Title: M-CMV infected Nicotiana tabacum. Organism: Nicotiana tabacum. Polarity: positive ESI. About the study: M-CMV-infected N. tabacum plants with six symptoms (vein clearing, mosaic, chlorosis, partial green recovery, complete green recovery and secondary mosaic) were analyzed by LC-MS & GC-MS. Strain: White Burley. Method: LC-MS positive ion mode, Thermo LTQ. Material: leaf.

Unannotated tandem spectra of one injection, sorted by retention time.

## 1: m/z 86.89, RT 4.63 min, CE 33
85.96 999
86.90 997

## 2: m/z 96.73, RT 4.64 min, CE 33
95.85 999
96.99 630

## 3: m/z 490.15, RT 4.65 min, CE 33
473.27 999

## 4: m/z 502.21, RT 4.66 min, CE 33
173.08 55
185.26 38
191.08 48
199.09 43
203.13 63
213.27 61
227.24 34
229.23 48
259.20 141
269.37 849
287.26 999
304.09 46
305.22 71
395.35 36
413.23 79
431.33 144
449.40 540
483.54 55
484.33 195

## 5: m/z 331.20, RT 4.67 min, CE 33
104.89 67
122.10 166
133.96 63
194.09 79
253.18 54
257.27 314
258.36 71
260.39 63
277.37 62
284.40 107
285.22 119
287.42 56
290.08 86
294.15 84
295.31 120
297.40 55
298.48 140
299.31 149
303.27 61
312.32 716
313.32 999
314.27 747

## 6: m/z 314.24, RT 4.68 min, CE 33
133.17 60
134.10 358
135.04 506
192.01 999
193.14 379
282.18 42

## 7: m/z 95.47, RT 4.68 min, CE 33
67.95 1
82.98 1
95.84 999

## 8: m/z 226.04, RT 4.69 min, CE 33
158.96 62
193.03 43
207.08 67
208.15 150
209.06 999

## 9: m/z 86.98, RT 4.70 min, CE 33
57.07 1
58.97 2
68.94 7
70.08 1
86.85 999

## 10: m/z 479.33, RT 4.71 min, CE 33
203.04 34
243.07 37
245.11 111
257.18 71
261.12 186
275.12 999
276.19 94
299.09 358
300.24 61
317.21 819
318.24 124
359.20 35
423.21 722
424.24 120
460.36 35

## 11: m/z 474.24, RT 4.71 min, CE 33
149.00 48
277.09 592
295.03 999

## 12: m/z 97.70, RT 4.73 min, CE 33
54.81 16
68.94 20
78.98 6
97.99 999

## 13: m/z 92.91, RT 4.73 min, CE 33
60.99 14
92.86 999

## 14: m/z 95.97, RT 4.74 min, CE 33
94.92 473
95.86 999

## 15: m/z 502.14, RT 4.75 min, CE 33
203.24 44
207.25 39
213.26 33
229.19 42
243.14 39
259.28 32
269.29 332
287.25 999
305.07 204
431.41 57
449.22 158
466.90 91
483.49 44
484.36 47

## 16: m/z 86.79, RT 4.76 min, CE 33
68.94 6
86.87 999

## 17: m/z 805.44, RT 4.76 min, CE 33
611.39 705
643.25 990
772.34 77
773.38 999

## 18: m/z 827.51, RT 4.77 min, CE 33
541.47 34
795.50 999
796.50 302

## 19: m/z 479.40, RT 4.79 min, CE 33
245.09 267
246.21 33
257.09 365
258.20 33
261.23 48
275.20 976
276.36 67
299.32 43
317.16 999
318.28 154
359.20 186
421.29 95
423.20 534
424.28 103
442.98 33
460.54 34
461.43 51

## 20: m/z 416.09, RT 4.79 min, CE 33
118.97 109
159.07 77
173.22 69
201.13 601
203.27 137
218.99 564
381.03 216
397.55 175
398.16 999

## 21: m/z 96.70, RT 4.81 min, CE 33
95.92 999
96.86 655

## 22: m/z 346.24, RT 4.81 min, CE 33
172.99 88
195.09 145
212.94 999
235.25 36
257.29 32
275.27 536
293.15 632
310.69 116
311.31 314

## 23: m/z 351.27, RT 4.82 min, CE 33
235.04 380
253.07 170
281.19 569
282.12 45
315.10 76
333.31 999
334.37 130

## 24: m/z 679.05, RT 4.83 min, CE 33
235.25 35
315.31 81
333.18 162
351.38 999
514.59 106
515.60 103
516.54 68
517.61 50
563.33 56
643.59 101
661.56 190

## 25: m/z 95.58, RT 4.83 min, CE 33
67.00 6
95.95 999

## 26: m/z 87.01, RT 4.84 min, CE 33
68.99 7
86.87 999

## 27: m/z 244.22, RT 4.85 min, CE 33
226.13 999

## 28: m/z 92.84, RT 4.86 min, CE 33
61.00 17
75.02 7
92.89 999

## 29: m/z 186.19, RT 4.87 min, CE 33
56.92 782
70.93 999
84.91 826
98.50 48
99.11 51
109.74 222
112.94 65
142.87 31
149.16 52
153.05 94
153.94 118
156.98 57
158.37 58
167.04 253
167.93 107
168.96 285

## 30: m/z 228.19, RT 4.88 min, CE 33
94.99 33
96.97 32
151.22 36
175.13 574
193.08 999
210.18 396
211.08 791

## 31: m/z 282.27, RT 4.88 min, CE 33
250.14 999
251.21 108

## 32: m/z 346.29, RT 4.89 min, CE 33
155.06 280
172.84 999
195.16 74
212.97 634
252.93 35
275.18 411
293.20 618
310.22 65
311.01 591
327.42 51
328.46 98
329.35 34

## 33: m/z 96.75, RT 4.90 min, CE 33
68.88 9
97.00 999

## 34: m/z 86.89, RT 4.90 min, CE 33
69.95 4
86.84 999

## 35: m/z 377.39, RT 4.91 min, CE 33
219.12 94
341.42 49
359.30 999
360.34 178

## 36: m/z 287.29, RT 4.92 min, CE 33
88.02 54
101.93 54
105.93 85
145.12 77
149.17 39
159.10 45
161.20 39
163.01 40
173.20 47
185.17 38
188.97 45
199.22 64
203.31 39
213.14 117
227.23 75
229.35 145
231.24 41
243.08 40
244.45 46
268.47 103
269.18 999
270.32 819

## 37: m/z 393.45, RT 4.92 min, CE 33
361.28 999
362.32 209

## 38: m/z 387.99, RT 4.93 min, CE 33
224.85 272
264.81 192
287.07 201
298.51 301
313.25 167
314.29 217
321.61 290
327.57 207
331.02 195
333.18 171
341.32 623
345.51 361
346.59 268
347.38 170
349.32 429
351.19 978
352.44 260
355.32 281
356.46 169
369.34 999
370.33 602
371.42 276

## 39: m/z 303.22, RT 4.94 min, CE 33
161.14 38
177.10 118
187.16 61
211.07 34
215.25 36
225.31 42
227.28 66
243.25 40
245.31 57
257.30 32
259.26 67
267.27 212
285.14 999

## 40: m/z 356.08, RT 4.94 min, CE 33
161.03 33
195.11 252
197.01 416
237.20 41
267.16 30
303.33 56
319.52 137
320.18 999
321.30 183
327.28 38
337.26 172
338.24 144
339.23 46

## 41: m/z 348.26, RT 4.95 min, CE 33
195.11 160
212.96 999
295.22 166
313.14 114

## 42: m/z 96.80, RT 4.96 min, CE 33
69.04 10
96.86 999

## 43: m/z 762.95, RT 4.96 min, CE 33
599.56 105
600.45 48
635.48 118
675.57 168
676.62 48
715.24 32
717.43 999
718.45 215
719.63 68
729.73 62
731.74 53
743.54 86
744.56 37
745.53 70

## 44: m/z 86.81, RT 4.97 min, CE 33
58.92 4
68.98 5
70.03 1
86.84 999

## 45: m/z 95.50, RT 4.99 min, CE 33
94.95 602
95.81 999

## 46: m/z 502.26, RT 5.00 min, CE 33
163.09 60
203.19 31
207.14 32
213.10 41
219.12 35
227.37 33
259.25 34
269.14 263
287.19 502
305.30 999
339.32 71
395.28 30
413.46 35
431.31 41
449.29 179
455.26 70
466.55 52
467.45 122
469.37 44
483.35 168
484.37 70
485.43 37

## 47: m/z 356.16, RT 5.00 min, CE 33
160.96 55
194.99 107
196.99 999
302.58 33
303.35 136
321.21 199
337.55 153
338.19 504

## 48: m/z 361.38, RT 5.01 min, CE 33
219.15 999
220.21 84
342.31 31
343.29 581
344.27 155

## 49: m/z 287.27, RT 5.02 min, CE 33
145.02 58
159.07 54
160.95 47
163.08 54
173.17 58
177.22 51
185.07 44
187.15 84
189.08 52
199.19 71
201.32 54
203.11 86
213.23 124
219.06 48
227.17 85
229.21 214
231.26 89
243.17 49
245.27 43
259.31 72
268.49 161
269.25 999

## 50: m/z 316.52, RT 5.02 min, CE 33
101.92 47
106.00 73
272.30 62
298.32 999
299.51 213

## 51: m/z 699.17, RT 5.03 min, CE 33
439.44 85
453.37 999
454.31 190
499.38 87
535.56 71
536.67 78
577.64 67
599.59 116
637.54 60
641.68 78
652.15 64
653.56 233
654.77 91
655.61 111
663.49 73
665.49 339
666.63 173
667.67 189
668.78 52
679.63 386
680.55 189
681.72 173

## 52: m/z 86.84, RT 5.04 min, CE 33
85.95 660
86.79 999

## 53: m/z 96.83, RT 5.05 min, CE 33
69.05 7
96.86 999

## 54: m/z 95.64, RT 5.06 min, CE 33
94.89 463
95.83 999

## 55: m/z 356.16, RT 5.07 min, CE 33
161.11 66
194.93 293
197.03 999
257.20 66
285.23 60
302.76 67
303.39 227
321.28 250
323.29 74
337.42 189
338.25 690
339.33 65

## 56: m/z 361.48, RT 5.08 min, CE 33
187.18 40
219.13 999
220.16 114
231.19 41
245.19 120
289.31 333
290.35 56
303.34 34
315.36 34
325.26 52
331.34 40
342.68 70
343.33 563
344.37 139

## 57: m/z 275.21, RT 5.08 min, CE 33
108.89 41
119.00 159
121.03 41
123.08 96
132.99 93
134.89 77
136.94 56
157.11 56
159.03 73
173.18 199
175.16 56
183.12 85
187.15 93
191.01 63
199.21 88
201.27 93
213.17 189
215.16 41
217.12 69
219.16 69
239.18 314
257.21 999

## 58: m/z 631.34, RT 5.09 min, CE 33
381.28 47
469.39 999
470.37 195

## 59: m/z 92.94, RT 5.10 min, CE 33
60.93 62
93.04 999

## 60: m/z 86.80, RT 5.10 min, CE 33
68.99 2
86.86 999

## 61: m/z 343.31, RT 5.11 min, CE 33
189.10 239
220.12 50
221.17 40
245.04 134
284.39 129
285.27 30
297.18 38
307.19 97
311.09 75
313.04 64
324.22 72
325.22 999
326.38 269

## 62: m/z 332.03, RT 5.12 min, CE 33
149.01 138
314.39 151
315.00 999

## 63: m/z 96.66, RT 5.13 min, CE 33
95.88 999
96.89 398
